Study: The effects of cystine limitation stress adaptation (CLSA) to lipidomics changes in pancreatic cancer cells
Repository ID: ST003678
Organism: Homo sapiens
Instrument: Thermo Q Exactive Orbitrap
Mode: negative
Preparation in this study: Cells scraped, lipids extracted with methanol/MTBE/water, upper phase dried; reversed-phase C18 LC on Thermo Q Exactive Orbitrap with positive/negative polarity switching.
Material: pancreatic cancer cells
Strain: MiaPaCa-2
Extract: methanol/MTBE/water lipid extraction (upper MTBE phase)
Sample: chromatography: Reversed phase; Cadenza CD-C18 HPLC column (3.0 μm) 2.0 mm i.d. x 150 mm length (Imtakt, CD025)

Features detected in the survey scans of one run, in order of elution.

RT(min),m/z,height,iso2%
26.17,435.2244,5.9e4,-
26.23,941.7025,2.3e5,-
26.23,369.0361,1.4e5,-
26.23,203.0344,8.9e4,-
26.23,165.0202,7.1e4,-
26.23,160.9771,6.9e4,-
26.23,253.0107,6.8e4,-
26.23,271.1915,6.7e4,-
26.23,165.1042,6.5e4,-
26.23,551.0323,6.5e4,-
26.23,371.0150,6.4e4,-
26.23,533.2607,6.2e4,-
26.23,385.0111,6.1e4,-
26.23,231.1241,5.7e4,-
26.28,786.6429,6.3e5,-
26.28,980.7236,4.7e5,-
26.28,984.6955,3.0e5,-
26.28,966.7243,2.8e5,-
26.28,474.8796,2.3e5,-
26.28,968.7386,2.3e5,-
26.28,308.9983,2.1e5,-
26.28,303.0077,1.0e5,-
26.28,421.2087,9.0e4,-
26.28,321.1558,6.9e4,-
26.34,938.6967,2.3e5,-
26.34,226.9954,2.2e5,-
26.34,961.7776,1.8e5,-
26.34,419.0328,1.0e5,-
26.34,544.9660,9.6e4,-
26.34,537.0171,9.5e4,-
26.34,159.0084,8.7e4,-
26.34,361.1872,8.4e4,-
26.34,353.0049,8.0e4,-
26.34,307.1401,7.8e4,-
26.37,293.1762,8.5e4,-
26.37,289.1660,6.9e4,-
26.37,465.2348,6.5e4,-
26.37,417.2135,6.4e4,-
26.37,353.0249,5.7e4,-
26.37,192.9899,5.6e4,-
26.43,935.7609,2.4e5,-
26.43,157.0879,1.4e5,-
26.43,253.1448,1.0e5,-
26.43,307.0026,9.0e4,-
26.43,247.0011,8.2e4,-
26.49,830.6153,4.0e5,-
26.53,808.6179,4.7e5,-
26.53,794.6933,4.5e5,-
26.53,822.6874,1.3e5,-
26.53,497.0249,1.2e5,-
26.53,980.7756,1.2e5,-
26.53,794.6347,1.1e5,-
26.53,151.0886,9.3e4,-
26.53,233.9310,9.3e4,-
26.53,367.0211,8.2e4,-
26.57,954.7601,3.9e5,-
26.57,692.6603,2.0e5,-
26.57,394.9766,1.9e5,-
26.57,423.3276,1.7e5,-
26.57,724.6496,1.5e5,-
26.57,291.1088,7.2e4,-
26.61,710.6651,6.3e5,-
26.61,180.9901,1.8e5,-
26.61,227.1295,1.4e5,-
26.61,194.0829,1.1e5,-
26.66,955.7182,3.1e5,-
26.66,403.1616,1.0e5,-
26.66,257.1398,9.1e4,-
26.66,521.2605,8.8e4,-
26.66,351.0090,8.7e4,-
26.66,389.1457,7.5e4,-
26.66,433.1721,7.3e4,-
26.66,491.2140,7.3e4,-
26.66,379.1616,6.9e4,-
26.66,385.0114,6.5e4,-
26.66,461.2397,6.1e4,-
26.66,445.2086,5.9e4,-
26.72,930.7205,3.2e5,-
26.72,738.6646,1.3e5,-
26.72,255.0877,1.1e5,-
26.72,318.1281,1.0e5,-
26.72,493.2295,9.9e4,-
26.72,373.1509,9.0e4,-
26.72,158.0831,8.3e4,-
26.72,335.0140,7.3e4,-
26.72,335.1352,7.2e4,-
26.72,333.0183,7.2e4,-
26.72,178.9786,6.7e4,-
26.72,291.1451,6.6e4,-
26.72,465.2351,6.1e4,-
26.72,377.1823,6.1e4,-
26.72,205.0724,6.0e4,-
26.72,401.0425,5.8e4,-
26.77,900.6756,3.1e5,-
26.77,928.7426,2.8e5,-
26.77,990.7950,1.2e5,-
26.77,417.1772,7.5e4,-
26.77,197.9639,7.4e4,-
26.77,461.2032,6.7e4,-
26.77,519.0267,6.5e4,-
